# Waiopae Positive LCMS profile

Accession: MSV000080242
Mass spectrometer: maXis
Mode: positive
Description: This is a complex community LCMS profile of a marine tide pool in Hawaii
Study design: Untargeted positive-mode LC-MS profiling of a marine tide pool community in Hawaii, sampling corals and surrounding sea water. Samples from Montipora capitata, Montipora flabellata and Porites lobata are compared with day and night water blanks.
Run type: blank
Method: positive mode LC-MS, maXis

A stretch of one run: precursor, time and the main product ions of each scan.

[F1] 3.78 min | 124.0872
**Big peaks (over 20%)** 102.0307 104.0146 124.0893
**Mid-size peaks (5 to 20%)** 100.0958 105.9808
**Small peaks (up to 5%)** 81.9377

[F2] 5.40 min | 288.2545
**Big peaks (over 20%)** 106.0869 228.2174 288.2525
**Mid-size peaks (5 to 20%)** 88.0738 89.0814 99.0799 107.8684 133.1035 137.0086 158.0176 162.9952 166.0932 169.0515 174.9001 192.1399 205.1328 240.9891 276.0990

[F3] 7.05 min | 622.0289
**Big peaks (over 20%)** 254.9300 478.9776 619.4392 620.4406 622.0359
**Mid-size peaks (5 to 20%)** 229.9236 271.9352 274.0180 311.9602 336.1451 336.2472 337.1520 395.0130 441.3109 455.9931 477.9967 540.0128 580.4260

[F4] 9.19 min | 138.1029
**Big peaks (over 20%)** 79.0160 121.0696 138.1053

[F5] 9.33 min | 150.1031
**Big peaks (over 20%)** 100.9593 116.9743 121.0239 122.0959 123.0900 133.0692 134.0826 150.1053

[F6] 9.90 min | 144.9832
**Big peaks (over 20%)** 103.9560 121.9669 131.9614 144.9821
**Mid-size peaks (5 to 20%)** 123.9653
**Small peaks (up to 5%)** 85.0390 98.0830 105.9523 122.9696 132.9659
